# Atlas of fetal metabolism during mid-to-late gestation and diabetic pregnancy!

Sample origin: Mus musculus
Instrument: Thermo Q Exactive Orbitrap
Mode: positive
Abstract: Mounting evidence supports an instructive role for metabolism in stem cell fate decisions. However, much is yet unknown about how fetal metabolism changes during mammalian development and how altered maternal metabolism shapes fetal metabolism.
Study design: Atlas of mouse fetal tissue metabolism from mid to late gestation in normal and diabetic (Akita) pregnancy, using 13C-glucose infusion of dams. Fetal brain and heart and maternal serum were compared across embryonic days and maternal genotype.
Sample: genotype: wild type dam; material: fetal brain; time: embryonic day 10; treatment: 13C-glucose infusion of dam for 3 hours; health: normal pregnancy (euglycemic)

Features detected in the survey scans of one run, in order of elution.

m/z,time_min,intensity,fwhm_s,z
247.1027,9.27,1.1e4,13,-
267.0558,9.27,1.1e4,13,-
99.0555,9.27,1.1e4,203,-
81.0451,9.27,1.1e4,219,-
260.1273,9.27,8.9e3,19,-
273.0359,9.32,7.6e4,19,1
240.9241,9.32,6.4e4,29,-
282.0995,9.32,6.2e4,42,1
408.1055,9.32,4.6e4,19,-
358.8746,9.32,4.6e4,26,-
256.9268,9.32,4.4e4,35,-
228.1224,9.32,4.3e4,136,-
338.9003,9.32,4.0e4,29,-
313.0281,9.32,3.8e4,19,-
212.1381,9.32,3.6e4,22,-
303.0463,9.32,3.4e4,29,-
436.8643,9.32,2.5e4,29,-
330.0717,9.32,2.3e4,36,-
184.0350,9.32,2.1e4,19,-
234.0602,9.32,1.8e4,26,-
218.1239,9.32,1.8e4,26,-
347.1660,9.32,1.7e4,16,-
305.0526,9.32,1.2e4,13,-
158.9215,9.32,1.2e4,13,-
212.1761,9.37,8.4e4,49,-
333.0583,9.37,4.3e4,23,-
291.0463,9.37,4.1e4,16,-
278.9088,9.37,3.6e4,19,-
332.0524,9.37,3.3e4,29,-
209.9923,9.37,3.2e4,16,-
176.9610,9.37,2.8e4,75,-
308.0744,9.37,1.9e4,23,-
206.0546,9.37,1.5e4,29,-
256.8982,9.37,1.1e4,19,-
273.9533,9.37,1.1e4,16,-
218.1015,9.37,8.7e3,29,-
226.0550,9.43,2.5e5,22,1
586.0932,9.43,1.3e5,19,-
186.0157,9.43,1.2e5,19,-
587.0966,9.43,1.1e5,16,1
590.1069,9.43,9.2e4,16,1
231.0103,9.43,8.9e4,16,-
589.0422,9.43,6.8e4,16,1
665.0366,9.43,5.4e4,16,1
428.0777,9.43,4.1e4,19,-
687.0182,9.43,2.6e4,13,-
502.9843,9.43,2.6e4,13,-
250.0373,9.43,2.5e4,23,-
122.0811,9.43,2.4e4,270,-
316.0318,9.43,2.3e4,19,-
567.0599,9.43,2.0e4,16,-
246.9843,9.43,2.0e4,13,-
184.0085,9.43,1.7e4,26,-
289.1131,9.43,1.3e4,23,-
205.1178,9.43,1.2e4,16,-
218.1380,9.43,1.2e4,551,-
319.1599,9.43,1.1e4,13,-
156.0849,9.43,9.6e3,36,-
405.0078,9.48,1.8e5,19,1
422.0344,9.48,1.5e5,29,1
195.0873,9.48,4.8e4,589,-
589.1035,9.48,4.3e4,16,-
416.1106,9.48,3.5e4,39,-
427.0935,9.48,2.5e4,13,-
366.0950,9.48,2.0e4,13,-
337.1706,9.48,1.4e4,13,-
195.0646,9.48,1.1e4,216,-
212.0612,9.54,1.4e5,36,1
205.1541,9.54,4.1e4,23,-
160.0964,9.54,3.9e4,575,-
318.1761,9.54,3.8e4,19,-
823.8997,9.54,3.0e4,26,-
172.0963,9.54,2.7e4,609,-
260.0522,9.54,2.7e4,49,-
538.0819,9.54,2.3e4,16,-
183.0397,9.54,1.7e4,16,-
216.1225,9.54,1.2e4,261,-
284.1958,9.54,1.1e4,43,-
364.0638,9.59,1.7e5,16,1
212.0837,9.59,1.6e5,157,-
725.9231,9.59,9.1e4,32,1
605.9777,9.59,8.6e4,29,-
621.3168,9.59,5.2e4,23,-
383.2161,9.59,5.0e4,336,1
621.1921,9.59,3.4e4,16,-
327.5954,9.59,3.4e4,16,-
212.1110,9.59,3.4e4,55,-
710.2185,9.59,3.4e4,16,-
747.9055,9.59,2.7e4,33,-
507.9623,9.59,2.4e4,20,-
649.0199,9.59,2.3e4,26,-
200.0352,9.59,2.3e4,19,-
710.3620,9.59,2.2e4,40,-
205.0853,9.59,2.1e4,572,-
291.1173,9.59,2.1e4,13,-
576.0127,9.59,2.0e4,23,-
621.8184,9.59,1.9e4,23,-
321.0566,9.59,1.6e4,29,-
227.2112,9.59,1.2e4,480,-
264.1584,9.59,1.2e4,32,-
153.0906,9.59,1.1e4,141,-
395.1597,9.59,1.1e4,56,-
425.0441,9.59,1.0e4,13,-
429.0386,9.59,9.6e3,20,-
525.0278,9.64,2.8e5,23,1
179.0569,9.64,2.5e5,19,1
139.0175,9.64,1.5e5,46,-
627.9460,9.64,1.3e5,29,1
256.1646,9.64,1.3e5,586,-
513.0180,9.64,9.5e4,23,1
135.0478,9.64,9.4e4,19,-
262.0496,9.64,8.5e4,94,-
159.0396,9.64,7.3e4,19,-
546.9973,9.64,7.0e4,26,1
280.1130,9.64,6.7e4,19,-
136.0512,9.64,5.8e4,16,-
228.1951,9.64,5.7e4,583,-
348.0689,9.64,5.6e4,23,-
180.0439,9.64,4.4e4,49,-
710.0757,9.64,4.3e4,32,-
709.7900,9.64,4.1e4,20,-
709.9324,9.64,4.1e4,43,-
574.0068,9.64,3.9e4,23,1
621.5673,9.64,3.4e4,29,-
586.9744,9.64,3.3e4,23,-
281.1164,9.64,2.8e4,16,-
214.9703,9.64,2.7e4,49,-
380.1900,9.64,2.6e4,569,-
353.0929,9.64,2.5e4,13,-
246.1327,9.64,2.2e4,278,-
160.0429,9.64,2.1e4,20,-
709.6465,9.64,1.6e4,23,-
643.9249,9.64,1.5e4,23,-
202.1434,9.64,1.3e4,565,-
188.0913,9.64,1.1e4,69,-
647.9330,9.64,1.0e4,26,-
242.1570,9.64,9.9e3,520,-
243.0733,9.70,2.2e5,36,-
278.0626,9.70,1.7e5,16,1
261.0361,9.70,1.1e5,20,1
212.1308,9.70,1.0e5,39,-
199.0321,9.70,5.5e4,26,-
319.1124,9.70,5.1e4,16,-
225.0152,9.70,4.5e4,16,-
621.4426,9.70,3.7e4,56,-
97.9915,9.70,3.2e4,503,-
258.6619,9.70,2.9e4,23,-
719.0885,9.70,2.8e4,29,-
146.0808,9.70,2.3e4,590,-
828.0862,9.70,2.3e4,26,-
143.0811,9.70,2.2e4,566,-
284.0825,9.70,2.0e4,13,-
333.0851,9.70,1.8e4,76,-
382.6135,9.70,1.8e4,16,-
195.9765,9.70,1.8e4,23,-
750.0672,9.70,1.4e4,16,-
741.9006,9.70,1.4e4,29,-
157.0280,9.70,1.3e4,30,-
187.0960,9.70,1.3e4,158,-
621.0658,9.70,1.3e4,20,-
200.1276,9.70,1.2e4,124,-
226.1067,9.70,1.2e4,154,-
157.0851,9.70,1.0e4,36,-
462.1449,9.70,8.9e3,32,-
150.0579,9.70,8.9e3,26,-
212.0861,9.76,1.7e5,100,-
242.6411,9.76,1.3e5,23,2
744.0803,9.76,7.1e4,20,1
212.0147,9.76,6.2e4,33,-
221.1485,9.76,3.7e4,33,-
283.0179,9.76,3.7e4,27,-
281.0726,9.76,3.2e4,16,-
551.9499,9.76,3.2e4,33,-
621.6933,9.76,3.1e4,17,-
372.5434,9.76,2.3e4,17,-
567.9676,9.76,1.6e4,23,-
145.0968,9.76,1.6e4,89,-
211.0348,9.76,1.5e4,13,-
545.9560,9.76,1.3e4,23,-
284.0214,9.76,1.2e4,13,-
752.1293,9.76,1.1e4,16,-
529.9844,9.81,1.4e5,33,-
277.1020,9.81,1.4e5,17,-
290.1446,9.81,3.1e4,20,-
351.0672,9.81,2.3e4,20,-
649.9274,9.81,2.1e4,30,-
386.2303,9.81,1.8e4,20,-
299.2571,9.81,7.7e3,16,-
304.1604,9.86,2.6e5,20,1
276.1544,9.86,2.4e5,24,1
131.1177,9.86,1.2e5,30,1
332.1841,9.86,1.5e4,362,-
336.1389,9.92,7.0e4,17,-
212.1359,9.92,5.3e4,53,-
350.1543,9.92,4.5e4,17,-
212.0493,9.92,3.8e4,40,-
263.0863,9.92,3.6e4,17,-
287.0864,9.92,2.9e4,14,-
265.0551,9.92,2.8e4,27,-
146.0444,9.92,1.6e4,13,-
270.1802,9.92,1.2e4,39,-
278.9088,9.92,1.2e4,13,-
150.0757,9.92,1.2e4,562,-
316.9601,9.92,1.1e4,14,-
631.1684,9.97,1.1e5,14,1
290.0972,9.97,1.0e5,24,-
142.9477,9.97,9.3e4,23,-
343.0526,9.97,8.0e4,21,-
475.2019,9.97,7.7e4,20,1
74.0969,9.97,4.7e4,37,-
488.1622,9.97,3.9e4,17,-
212.1792,9.97,3.9e4,17,-
516.1840,9.97,3.8e4,17,-
332.0523,9.97,3.1e4,24,-
308.1076,9.97,2.7e4,20,-
328.9940,9.97,2.5e4,17,-
262.9062,9.97,2.1e4,17,-
186.9998,9.97,1.9e4,23,-
322.1230,9.97,1.7e4,14,-
300.9826,9.97,1.6e4,47,-
370.2323,9.97,1.0e4,27,-
260.0098,9.97,1.0e4,16,-
357.9326,9.97,9.4e3,20,-
192.0497,10.03,1.3e5,17,-
366.1493,10.03,8.3e4,17,-
340.0795,10.03,8.2e4,17,-
538.1661,10.03,6.7e4,21,-
404.0240,10.03,6.1e4,21,-
395.0853,10.03,3.2e4,17,-
262.1382,10.03,2.9e4,24,-
206.0547,10.03,1.4e4,34,-
217.9492,10.03,1.2e4,14,-
174.1273,10.03,1.0e4,75,-
315.1572,10.09,2.1e5,57,1
212.1146,10.09,4.8e4,63,-
212.0776,10.09,3.5e4,95,-
342.2007,10.09,3.1e4,98,-
667.1678,10.09,2.2e4,14,-
238.0371,10.14,8.6e4,17,-
143.1175,10.14,6.9e4,24,-
212.0721,10.14,4.4e4,57,-
291.0812,10.14,1.8e4,14,-
358.1991,10.14,1.3e4,17,-
104.0426,10.14,1.3e4,84,-
232.1172,10.14,1.0e4,24,-
146.1171,10.14,1.0e4,508,-
212.0592,10.20,1.0e5,92,-
399.1431,10.20,1.0e5,24,-
308.0808,10.20,1.0e5,13,2
212.1746,10.20,8.4e4,13,-
669.0767,10.20,7.0e4,20,1
382.1990,10.20,6.7e4,24,1
146.1648,10.20,4.6e4,20,-
824.2438,10.20,3.5e4,20,1
651.1105,10.20,3.5e4,17,-
176.0912,10.20,2.8e4,82,-
484.1143,10.20,2.4e4,13,-
70.5705,10.20,2.4e4,17,-
519.1769,10.20,2.4e4,27,-
749.0786,10.20,2.0e4,24,-
257.1680,10.20,1.7e4,539,-
367.1634,10.20,1.4e4,17,-
171.1200,10.20,8.7e3,34,-
217.0812,10.20,8.4e3,124,-
273.1468,10.26,1.2e5,27,1
194.1170,10.26,1.0e5,534,-
590.0872,10.26,1.0e5,20,1
277.1019,10.26,9.8e4,17,-
104.0783,10.26,9.3e4,20,-
657.1215,10.26,4.1e4,20,-
203.1395,10.26,4.1e4,20,-
212.1190,10.26,3.2e4,20,-
203.1169,10.26,2.8e4,17,-
142.0859,10.26,2.7e4,559,-
556.1359,10.26,2.1e4,13,-
203.0724,10.26,2.0e4,17,-
439.2093,10.26,1.5e4,13,-
177.0542,10.26,1.3e4,491,-
828.2533,10.26,1.3e4,37,-
240.1699,10.26,1.2e4,124,-
180.1014,10.26,1.0e4,81,-
225.1224,10.26,1.0e4,138,-
189.1227,10.26,9.1e3,81,-
187.1323,10.26,7.5e3,17,-
104.1186,10.31,1.2e5,30,-
612.1251,10.31,9.7e4,17,-
104.0946,10.31,9.2e4,23,-
746.0954,10.31,7.9e4,20,1
204.1469,10.31,6.6e4,24,-
355.0175,10.31,4.3e4,20,-
537.0966,10.31,3.7e4,20,-
300.1907,10.31,2.2e4,27,-
755.0925,10.31,2.1e4,24,-
148.0964,10.31,1.9e4,72,-
372.0440,10.31,1.8e4,13,-
117.0698,10.31,1.7e4,147,-
227.1382,10.31,9.5e3,57,-
236.1119,10.31,8.9e3,27,-
711.1238,10.37,2.0e5,17,1
263.0863,10.37,1.3e5,17,1
104.1033,10.37,9.6e4,17,-
733.1056,10.37,7.7e4,24,1
104.1361,10.37,7.0e4,23,-
104.0997,10.37,6.0e4,13,-
104.1144,10.37,5.3e4,20,-
104.1023,10.37,4.1e4,27,-
104.1130,10.37,3.3e4,27,-
104.1010,10.37,3.1e4,27,-
423.1814,10.37,2.1e4,121,-
203.1577,10.37,1.7e4,20,-
158.1283,10.37,1.5e4,20,-
203.1624,10.37,1.2e4,13,-
415.2096,10.37,9.0e3,121,-
831.0770,10.43,2.4e4,27,-
168.9890,10.43,1.9e4,14,-
467.9951,10.43,1.5e4,17,-
186.0157,10.43,1.3e4,14,-
331.1122,10.43,1.0e4,13,-
248.0755,10.48,1.1e5,17,-
104.1350,10.48,1.0e5,24,-
137.9827,10.48,6.3e4,17,-
249.0708,10.48,5.2e4,20,-
252.9761,10.48,4.7e4,14,-
104.1216,10.48,4.4e4,23,-
104.0923,10.48,3.7e4,20,-
257.9313,10.48,3.3e4,17,-
133.0274,10.48,3.2e4,14,-
244.0226,10.48,1.9e4,17,-
158.9120,10.48,1.6e4,17,-
354.0246,10.48,1.4e4,13,-
260.0004,10.48,1.4e4,21,-
271.0525,10.48,1.0e4,13,-
100.0395,10.48,7.1e3,111,-
104.0792,10.54,1.1e5,24,-
142.9381,10.54,1.0e5,21,-
176.9609,10.54,3.9e4,24,-
104.0978,10.54,3.6e4,27,-
262.8869,10.54,3.6e4,17,-
198.9427,10.54,2.8e4,24,-
183.9646,10.54,2.1e4,21,-
529.9841,10.54,1.8e4,48,-
193.9876,10.54,1.6e4,27,-
164.9200,10.54,1.6e4,24,-
240.9144,10.54,1.3e4,21,-
116.1070,10.54,1.1e4,104,-
278.9088,10.54,8.9e3,13,-
117.1021,10.59,7.8e4,27,-
262.8961,10.59,1.2e4,27,-
290.0714,10.59,9.1e3,24,-
265.1107,10.65,7.8e4,41,1
160.1076,10.65,2.4e4,51,-
621.9434,10.65,2.2e4,24,-
397.1635,10.65,1.5e4,38,-
719.9134,10.65,1.4e4,14,-
702.8951,10.65,1.2e4,21,-
264.0527,10.65,1.1e4,34,-
509.9666,10.65,1.1e4,21,-
218.1015,10.65,6.7e3,45,-
484.9738,10.71,1.8e5,24,1
547.9697,10.71,1.3e5,24,1
506.9563,10.71,1.2e5,28,1
444.0298,10.71,1.0e5,24,1
523.9697,10.71,8.9e4,28,1
505.0103,10.71,6.2e4,24,1
506.9417,10.71,4.5e4,24,1
528.9399,10.71,3.2e4,28,-
564.9960,10.71,3.2e4,28,1
507.0167,10.71,2.9e4,24,-
192.0498,10.71,2.5e4,17,-
626.9004,10.71,2.3e4,24,-
524.9534,10.71,2.1e4,28,-
310.0074,10.71,2.0e4,17,-
487.9828,10.71,1.7e4,24,-
205.1290,10.71,1.7e4,24,-
541.9800,10.71,1.6e4,21,-
599.9771,10.71,1.3e4,24,-
718.0414,10.71,1.1e4,21,-
262.1427,10.71,1.1e4,114,-
522.9295,10.71,8.8e3,17,-
511.9732,10.71,8.0e3,14,-
208.1903,10.71,7.0e3,34,-
210.0604,10.77,5.2e4,21,-
606.0820,10.77,2.8e4,18,1
250.0371,10.77,2.8e4,42,-
604.9172,10.77,2.5e4,28,-
563.9471,10.77,1.9e4,24,-
569.9513,10.77,1.7e4,24,-
466.0112,10.77,1.5e4,21,-
724.8762,10.77,1.4e4,24,-
561.9670,10.77,9.4e3,17,-
230.9896,10.77,9.4e3,17,-
157.0280,10.77,8.4e3,90,-
138.0658,10.77,6.6e3,42,-
215.0154,10.82,6.4e4,21,1
264.0704,10.82,5.7e4,21,-
368.0396,10.82,3.2e4,17,-
297.0557,10.82,1.1e4,21,-
124.0408,10.82,7.2e3,31,-
170.1283,10.82,6.7e3,21,-
286.2002,10.82,6.6e3,38,-
